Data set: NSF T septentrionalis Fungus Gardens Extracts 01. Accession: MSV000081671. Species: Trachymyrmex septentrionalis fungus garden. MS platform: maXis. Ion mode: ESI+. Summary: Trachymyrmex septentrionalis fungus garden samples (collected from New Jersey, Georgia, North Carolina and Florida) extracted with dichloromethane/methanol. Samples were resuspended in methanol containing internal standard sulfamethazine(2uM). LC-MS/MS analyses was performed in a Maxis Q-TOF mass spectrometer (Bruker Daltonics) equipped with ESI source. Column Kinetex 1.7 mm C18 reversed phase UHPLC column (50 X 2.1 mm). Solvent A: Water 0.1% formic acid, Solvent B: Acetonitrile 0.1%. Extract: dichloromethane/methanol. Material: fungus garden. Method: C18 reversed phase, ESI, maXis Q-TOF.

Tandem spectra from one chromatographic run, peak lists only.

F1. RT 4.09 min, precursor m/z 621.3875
strong (>30%): 201.1108 208.1009 217.1145 221.1364 223.1500 265.1657 271.0643 272.0594 307.1153 311.2193 352.1699 391.2171 428.1169 431.1290 455.2514 457.7730 503.8634 525.2929 536.1420 569.3125 575.3024 618.1208

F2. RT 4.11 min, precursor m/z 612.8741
strong (>30%): 287.0521 331.0761 611.2474 611.3383
medium (5-30%): 182.0433 221.1356 225.1055 273.1949 290.1106 296.2381 304.1206 310.0953 357.2177 368.2086 415.1781 436.2727 454.2278 455.2110 462.1789 462.7888 463.2661 508.3203

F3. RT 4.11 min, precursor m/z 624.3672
strong (>30%): 622.0259
medium (5-30%): 166.0943 185.1501 210.1185 223.1179 237.1356 257.1201 287.0511 301.1154 335.1260 336.1116 426.2030 428.1109 475.3255 509.1613 532.2634 576.1787 581.2510 605.2592 621.1977 621.3434 622.3060

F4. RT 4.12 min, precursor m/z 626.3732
strong (>30%): 177.0562 178.0563 221.1353 250.1461 257.1262 258.1264 270.1392 287.0492 288.0506 317.0707 350.1988 362.2026 384.1866 421.2170 448.1222 499.2062 623.0414 623.3336 624.3277
medium (5-30%): 200.0402 355.1904 500.2013

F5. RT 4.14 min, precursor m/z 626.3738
strong (>30%): 177.0550 317.0612
medium (5-30%): 207.0625 213.0888 215.0658 227.1194 267.0955 277.1105 287.0467 318.0766 321.0971 401.1281 420.2088 454.2357 478.0494 535.1464 586.2725 623.1706 623.3462 624.1910 624.2714 624.3656

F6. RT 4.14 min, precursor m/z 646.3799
strong (>30%): 177.1092 317.0663 353.2123 419.2295 421.0724 445.2373 487.3399 555.0348
medium (5-30%): 183.0551 199.1233 229.1227 280.1553 316.1095 323.1176 348.1036 349.2282 409.0964 431.2786 498.2096 554.5399 569.3214 577.3227

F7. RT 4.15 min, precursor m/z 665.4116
strong (>30%): 221.1356 312.1916 383.1726 501.3188 663.2949 663.3621
medium (5-30%): 177.1472 188.0996 199.0910 219.1329 232.1220 243.1433 247.1542 337.1146 355.0778 411.6948 415.1015 417.2483 474.4154 503.3315 662.2627 662.3162

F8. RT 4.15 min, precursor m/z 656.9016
strong (>30%): 177.1112 221.1339 347.0719
medium (5-30%): 249.0694 291.0833 300.1458 303.0682 312.1904 348.0730 381.1720 426.0710 460.6881 493.2444 511.1471 522.3019 548.3716 573.2659 603.2451 616.9301 617.2449 624.8245 653.3430

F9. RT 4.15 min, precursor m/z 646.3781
strong (>30%): 177.1081 199.1232 204.0925 243.1166 284.1119 295.1091 312.1986 323.1948 331.0730 333.2166 335.1865 388.1279 416.1550 420.2133 425.6860 445.1263 459.2732 487.3294 498.1767 513.1005 580.2817 644.3518

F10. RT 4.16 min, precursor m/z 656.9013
strong (>30%): 312.1917 317.0661 347.0744 348.0829 653.3774 655.3953
medium (5-30%): 181.0784 221.1345 228.1862 282.1542 283.1624 398.2401 407.1830 408.1386 447.2946 448.1671 484.2450 493.2713 495.2566 517.1547 578.1300 655.2640

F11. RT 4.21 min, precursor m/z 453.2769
strong (>30%): 199.0736 204.0747 229.1425 251.0870 251.1593 253.0531 256.0216 278.1787 279.1122 283.1195 301.2236 314.2149 324.2753 353.1334 363.2631 389.1110 393.1924 403.2145 411.2270 423.2331 424.3064 451.2483

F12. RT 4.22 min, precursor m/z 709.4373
strong (>30%): 166.0876 177.1131 188.1020 199.1241 219.1386 221.1393 286.0369 309.1850 325.1771 327.2010 337.1548 345.2564 356.1099 380.2459 485.3005 490.1611 525.3114 554.6082 559.7794 706.4149 707.1829 707.3558

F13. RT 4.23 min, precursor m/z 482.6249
strong (>30%): 183.1189 188.0648 221.1355 245.0544 266.1107 270.0511 291.0781 304.1359 317.1017 319.1603 323.1107 329.2527 331.2205 343.6986 400.0886 403.2993 437.2334 437.2925 449.2960 467.3071 480.2448 480.3007

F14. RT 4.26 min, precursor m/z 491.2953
strong (>30%): 347.0730
medium (5-30%): 189.1249 191.0704 195.1218 196.1177 203.1062 218.1277 255.1741 263.1608 265.1493 280.2055 286.1848 291.1696 301.0309 301.0582 391.2250 409.2744 435.2702 437.3005 457.2225 489.2642 489.3254

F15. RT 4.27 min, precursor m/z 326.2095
strong (>30%): 213.0921 245.0213
medium (5-30%): 168.0928 175.1078 177.1494 181.1213 184.1301 187.0601 190.0536 205.0817 211.0320 212.0586 214.0555 214.0903 216.1176 222.1110 231.0747 246.1876 247.0816 257.1271 289.0762 298.0154

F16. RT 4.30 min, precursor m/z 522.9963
strong (>30%): 187.1453 203.1404 213.1609 393.2076 413.2831 421.3070 459.1456 467.3011 520.3040 521.2671 521.3007
medium (5-30%): 202.1356 225.1286 258.1216 327.1578 423.3207 426.3107 450.1930 463.2430 485.2959 506.3371 515.2637

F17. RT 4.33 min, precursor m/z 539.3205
strong (>30%): 177.1142 215.0617 215.1426 280.1222 301.1766 383.2662 392.1818 521.1489 537.2531 537.2966
medium (5-30%): 187.0756 235.1625 263.0330 275.1640 352.6876 437.3004 455.2719 480.2524 481.2512 488.3426 501.2980 504.2892

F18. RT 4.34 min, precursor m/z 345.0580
strong (>30%): 313.0341 315.0103 330.0323 345.0576
medium (5-30%): 175.0349 181.1008 189.1292 195.0690 202.1609 244.1053 263.0974 268.0793 282.0052 285.0370 287.0120 287.1994 287.2440 300.0338 302.0351 303.0660 314.0340 329.0251

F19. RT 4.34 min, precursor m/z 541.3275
strong (>30%): 229.1387 239.1390 249.0479 251.0493 254.0248 267.1702 273.1445 303.1443 303.2782 317.1617 328.0689 340.2079 345.1355 351.2484 364.2108 365.1431 392.1779 403.2043 437.2357 439.2771 525.2874 539.2786

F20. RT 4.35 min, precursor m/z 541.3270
strong (>30%): 190.1227 234.0786 251.0909 273.1676 275.1144 281.1281 283.1922 327.1960 337.1493 356.1071 373.1949 374.1755 394.2396 433.1199 435.1432 442.4733 493.1963 507.2544 524.2805 538.2749 539.2834 539.3429

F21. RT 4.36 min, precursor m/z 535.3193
strong (>30%): 169.1004 177.0930 227.1261 273.1827 287.0564 287.0945 293.1720 307.0631 313.1073 313.2209 335.1868 351.2224 375.0763 417.2777 427.1630 433.2652 453.2953 469.2464 481.2959 500.3070 515.3131 533.3060

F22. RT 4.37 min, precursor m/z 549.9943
strong (>30%): 261.1412 390.2441 431.2570 451.4994 487.3070 533.2697 547.2883 548.3087 548.3596
medium (5-30%): 183.1216 191.1059 195.1161 217.0826 221.1468 242.0718 245.0760 371.1291 405.2610 449.2660 491.1296 512.3488 547.3439

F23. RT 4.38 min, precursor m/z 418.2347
strong (>30%): 197.0954 225.0892
medium (5-30%): 179.0852 198.0985 226.0929 319.1336
weak (<5%): 169.0999 169.1435 178.0808 181.0632 182.0761 199.0986 202.1204 203.1108 213.0896 227.1011 237.1767 277.1438 317.1428 320.1501 366.1244 403.2476

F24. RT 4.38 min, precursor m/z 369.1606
strong (>30%): 252.0421 270.0548
medium (5-30%): 197.0935 213.1590 218.1504 224.0460 225.0889 226.0950 227.1054 228.1096 242.0587 253.0478 271.0560 272.0664 288.0653
weak (<5%): 178.0794 200.0803 202.1340 214.0737 219.1443 257.0102 285.1792

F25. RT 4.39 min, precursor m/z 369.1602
strong (>30%): 270.0561
medium (5-30%): 218.1533 224.0537 225.0909 242.0613 252.0451 271.0595 288.0680 289.0711
weak (<5%): 210.0883 214.0679 219.1557 225.0584 226.0912 243.0664 253.0552 272.0539

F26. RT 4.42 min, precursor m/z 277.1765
strong (>30%): 277.1744
medium (5-30%): 174.0642 186.0405 189.0163 196.1047 205.0471 213.1607 216.1044 218.0747 218.1057 222.0709 230.0179 231.1731 243.1008 244.0876 245.1490
weak (<5%): 181.1167

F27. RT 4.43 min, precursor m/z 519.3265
strong (>30%): 171.1196 191.1401 195.1135 201.1246 203.1402 231.1443 241.1575 249.1429 258.1211 273.1455 317.1678 327.2333 349.1371 407.2881 409.2999 419.2948 437.3118 455.3068 465.2933 473.3168 483.2961 519.3299

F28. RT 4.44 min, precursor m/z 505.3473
strong (>30%): 201.1607 205.1573
medium (5-30%): 177.1636 185.1363 187.1457 189.1596 193.1608 199.1445 202.1288 203.1770 206.1652 217.1573 219.1692 366.2128 389.3130 395.3216 405.3183 406.3217 423.3224 439.3219 469.3146 502.3441

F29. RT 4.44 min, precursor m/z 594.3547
strong (>30%): 287.0531
medium (5-30%): 219.1270 288.0544 300.1199 346.0701 388.0274 408.2645 481.2639 559.2873 591.2752 592.3281
weak (<5%): 209.1176 270.0854 275.0132 321.2096 369.1591 380.2090 385.8098 397.6897 435.1886 541.1473 576.3035

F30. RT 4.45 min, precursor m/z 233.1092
strong (>30%): 233.1097
medium (5-30%): 189.0350 218.0968 219.1001 229.1214
weak (<5%): 202.0963 230.9079

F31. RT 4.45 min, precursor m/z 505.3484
strong (>30%): 177.1643 187.1473 189.1615 201.1603 203.1763 205.1577 217.1583 405.3094 423.3176 451.3177
medium (5-30%): 175.1477 191.1449 197.1300 199.1465 200.1515 215.1802 219.1706 231.1352 263.1642 439.3246 502.3459 503.3231

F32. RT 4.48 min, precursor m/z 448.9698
strong (>30%): 235.9789
medium (5-30%): 185.0959 201.1636 233.1108 236.9838 237.9811 260.0724 359.2549
weak (<5%): 188.1094 213.0865 225.0844 225.1248 234.1065 237.0957 239.9374 241.1635 253.9854 277.1792 296.0717 317.1727 331.1428 447.2837

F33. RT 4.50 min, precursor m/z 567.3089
strong (>30%): 567.3101
medium (5-30%): 565.3155
weak (<5%): 181.9654 185.1319 190.0494 197.0499 203.0943 215.1505 218.1068 221.1395 243.1772 271.0925 273.0410 286.0558 294.1256 325.1312 377.2158 394.2253 396.1329 447.2551 455.0642 461.1702

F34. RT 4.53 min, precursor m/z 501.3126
strong (>30%): 187.1423 195.1145 199.1427 201.1624 217.1575 323.2040 405.3128 421.3378 427.2804 450.3069 485.2808 501.3197
medium (5-30%): 183.1118 207.1446 209.1279 219.1405 267.1544 327.2296 361.2489 457.3360 499.2616 499.3030

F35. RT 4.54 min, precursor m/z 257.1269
strong (>30%): 185.1080 186.1126 200.0943 213.0636 213.1016 214.1066 228.0923 229.1298 241.0967 242.1029
medium (5-30%): 174.0924 183.0943 184.0771 186.0913 197.0834 199.0907 209.0792 225.0873 227.0762 229.0945 243.0968 257.1297

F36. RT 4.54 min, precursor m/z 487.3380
strong (>30%): 199.1460 201.1622 205.1581
medium (5-30%): 175.1474 185.1301 187.1473 191.1779 193.1563 203.1420 206.1596 211.1479 215.1426 217.1523 219.1688 221.1512 227.1455 251.1751 405.3127 421.3042 423.3232 433.3036 451.3112

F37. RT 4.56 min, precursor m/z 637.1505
strong (>30%): 287.0526 288.0561
medium (5-30%): 161.0437 189.1893 197.1410 231.1425 232.1287 233.1598 234.0066 258.1423 270.1429 298.1960 305.0916 323.1485 331.1970 432.1954 459.0302 483.2577 487.0566 561.3223 605.1495 635.3824

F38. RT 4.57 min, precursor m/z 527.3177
strong (>30%): 212.1283 259.1318 317.1767 321.1183 331.0756 335.0709 339.0323 347.1371 363.1630 369.1626 453.2643 524.3160 525.3154
medium (5-30%): 190.9917 249.1819 266.9356 268.0625 291.1261 309.1480 404.1767 508.1938 511.2682

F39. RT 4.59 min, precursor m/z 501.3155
strong (>30%): 175.1471 189.1691 235.1684 255.1707 257.0383 439.3168 501.3213
medium (5-30%): 197.1019 213.1236 217.1602 239.1775 245.1129 249.1488 337.2163 381.1595 405.2761 421.2929 465.3002 467.2778 485.3145 499.2548 499.2970

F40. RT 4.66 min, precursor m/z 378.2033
strong (>30%): 215.0845 217.0986
medium (5-30%): 181.1226 184.1301 185.1314 199.0751 208.0939 216.0877 218.1058 219.1488 222.1141 233.0951 234.0999 235.0837 243.0725 256.1144 261.0891 262.0957 264.1661 305.1371 327.1524 335.1686

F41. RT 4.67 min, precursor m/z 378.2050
strong (>30%): 215.0825 217.1008
medium (5-30%): 179.0377 181.1199 186.1320 200.0430 202.0767 213.0452 216.0867 224.0729 228.0638 233.0939 238.1194 254.1690 257.0623 261.0886 262.0909 271.1382 294.1284 301.2423 316.1358 355.0945

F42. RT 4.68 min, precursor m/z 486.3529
strong (>30%): 486.3550
medium (5-30%): 211.1417 451.3048
weak (<5%): 189.1639 192.1412 199.1480 203.1023 215.1736 239.1781 243.2189 253.1949 255.2070 265.1529 265.1917 325.2067 356.1929 365.0797 433.2983 453.3032 469.2487 469.2891 470.3046

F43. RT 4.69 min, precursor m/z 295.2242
strong (>30%): 195.0911 212.1159 280.0811
medium (5-30%): 179.1467 180.0886 196.0899 197.0948 210.0443 213.1235 218.1448 223.0354 228.1101 231.0698 234.0731 236.1547 238.1296 251.1759 261.1258 262.0920 266.0002 282.0800 289.0159

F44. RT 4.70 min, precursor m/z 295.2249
strong (>30%): 195.0908 195.1116 196.1043 201.1314 210.1343 212.1174 249.2160 277.2103 280.0772
medium (5-30%): 195.0258 197.1417 198.1023 198.1460 200.0751 210.0147 212.1476 223.0501 224.0470 251.0646 252.1971 253.9401 262.0729

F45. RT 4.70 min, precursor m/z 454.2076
strong (>30%): 217.1968 235.2032 253.2121 310.2323 328.2462 452.3082
medium (5-30%): 177.1270 179.1331 183.1170 183.2054 199.1458 203.1767 218.1953 221.1259 236.2142 237.1579 269.0657 271.2256 284.2380 313.1867 329.2506 335.0817

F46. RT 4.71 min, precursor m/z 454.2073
strong (>30%): 235.2039 253.2135
medium (5-30%): 173.1327 175.1449 185.1283 191.1458 191.1778 193.1561 193.1949 197.1575 217.1959 218.1967 220.0572 239.1499 262.1375 263.1703 283.1090 288.2018 310.2341 328.2445 451.2982 452.3126

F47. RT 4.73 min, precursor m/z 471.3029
strong (>30%): 471.3037
medium (5-30%): 184.1671 185.1294 189.1656 197.1296 200.1671 229.0879 235.1456 237.1490 253.2147 268.0980 277.1275 285.1831 302.1921 328.2464 424.3033 425.3038 426.3111 435.3280 453.2876 455.3108 469.2940

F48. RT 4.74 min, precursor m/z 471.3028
strong (>30%): 471.3041
medium (5-30%): 173.1242 199.1452 209.1361 213.1641 225.1307 229.1954 241.0865 257.1036 265.1918 271.1758 285.1840 289.1208 302.1927 306.0840 331.1858 424.3056 425.3028 425.3384 437.2648 451.3146 454.2996

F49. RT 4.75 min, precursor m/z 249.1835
strong (>30%): 170.0975 232.1098
medium (5-30%): 168.0823 168.1236 171.0953 191.1862 194.9958 203.0693 206.1029 213.0668 233.1186 234.1162 247.1377
weak (<5%): 170.1598 171.1397 180.0368 197.0076 218.0894 231.1089 232.0427 246.1276 247.2436

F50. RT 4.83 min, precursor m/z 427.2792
strong (>30%): 380.2792 427.2825
medium (5-30%): 179.1794 187.1472 201.1305 207.0965 213.1674 229.1626 239.1196 239.1468 239.1837 258.1734 259.1824 267.2231 271.1275 297.1667 322.0910 329.1152 349.0887 361.1942 381.2768 425.2517

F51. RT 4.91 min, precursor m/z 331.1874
strong (>30%): 203.1052 227.1389 267.0876 285.0967
medium (5-30%): 171.0784 194.1028 203.0220 203.1542 204.1183 205.1120 213.1209 215.1087 216.1122 219.9859 221.0327 237.0941 248.1401 267.1728 268.1795 285.1842 313.1810 331.1873

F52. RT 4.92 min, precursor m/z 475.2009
strong (>30%): 225.0909 251.1244 270.0561 376.0961 458.3559
medium (5-30%): 197.0919 210.1285 213.0856 213.1637 226.0944 252.0434 269.1817 271.0599 282.0582 285.1856 291.2133 358.1624 377.0987 441.3511 459.3712 473.3143 475.1955

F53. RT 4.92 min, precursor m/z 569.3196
strong (>30%): 201.1626 205.1576 407.3291 567.3831
medium (5-30%): 175.1501 177.1627 185.1277 187.1479 189.1596 202.1670 203.1380 203.1793 206.1613 217.1637 217.1905 227.1806 239.1808 247.1670 365.2805 423.3170 527.3299 567.3434

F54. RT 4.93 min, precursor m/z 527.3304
strong (>30%): 236.1453 527.3331
medium (5-30%): 178.0520 189.0933 209.1551 227.1784 231.1031 292.1447 304.0751 304.1405 364.1408 372.2295 390.2442 494.3468 512.3527 524.3572 525.3118
weak (<5%): 184.0658 193.1612 231.1443 319.1248 374.2728

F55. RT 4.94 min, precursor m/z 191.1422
strong (>30%): 175.1136 191.1401
medium (5-30%): 176.1187 182.4910

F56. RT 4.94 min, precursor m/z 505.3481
strong (>30%): 187.1483 189.1615 199.1489 201.1631 203.1124 205.1602 213.1630 219.1397 225.1574 393.3137 405.3054 421.3085 423.3225 439.2799 457.3285 463.3285 464.3273 469.3212 485.3416 490.3120 502.3211 503.3359

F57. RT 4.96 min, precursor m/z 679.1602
strong (>30%): 213.0515 231.0646 255.0627 287.0565
medium (5-30%): 187.0728 202.0583 203.0696 211.0719 227.0693 230.1615 232.0688 261.0783 273.0756 291.0858 353.2253 393.1108 425.0517 453.1774 500.3021 555.2744 595.2668 676.3444

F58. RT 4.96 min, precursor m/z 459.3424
strong (>30%): 423.3236 459.3418
medium (5-30%): 175.1073 187.1504 195.1163 201.1617 203.1781 211.1460 213.1231 233.1506 245.1480 261.1881 269.1855 275.1775 285.1798 286.1988 333.2134 339.2225 405.3136 424.3278 439.3167 441.3314

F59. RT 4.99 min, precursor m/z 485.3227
strong (>30%): 187.1478 189.1261 199.1460 201.1602 203.1404 205.1584 215.1388 217.1569 233.1547 421.3029 422.3090 485.3190
medium (5-30%): 177.1636 189.1617 191.1408 201.1260 243.1779 245.1494 327.2249 393.3097 467.2985 483.3071

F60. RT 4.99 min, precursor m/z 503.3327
strong (>30%): 185.1340 191.1784 199.1465 203.1440 205.1602 213.1670 231.1732 367.2646 421.3084 422.3123 425.2957 439.3131 467.3097 501.3144 503.3324
medium (5-30%): 183.1148 187.1545 217.1570 221.1526 285.1781 457.3296 486.3524

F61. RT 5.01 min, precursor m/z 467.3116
strong (>30%): 171.1268 178.1303 185.0969 193.1551 217.1972 233.1146 237.0812 238.1532 239.1384 251.1236 267.2048 269.1902 275.0761 279.2329 282.2558 297.0345 304.2180 308.9770 342.2651 393.1625 405.3112 451.3078

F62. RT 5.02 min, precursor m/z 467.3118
strong (>30%): 233.1544 257.0416 286.0446 287.0553 341.0581 447.0989 465.1135
medium (5-30%): 200.1406 205.1586 209.0773 209.1232 223.1476 225.0606 225.2242 258.0571 283.1650 285.0363 288.1816 297.0330 387.3032 448.0324 448.1044

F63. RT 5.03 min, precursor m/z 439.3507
strong (>30%): 187.0837 189.1636 191.1124 191.1766 197.0933 201.1619 203.1781 209.1283 211.1123 213.0924 223.1500 225.1474 231.1362 233.1564 234.0985 235.1550 263.1726 274.1090 284.2079 286.1725 305.0931 437.3136
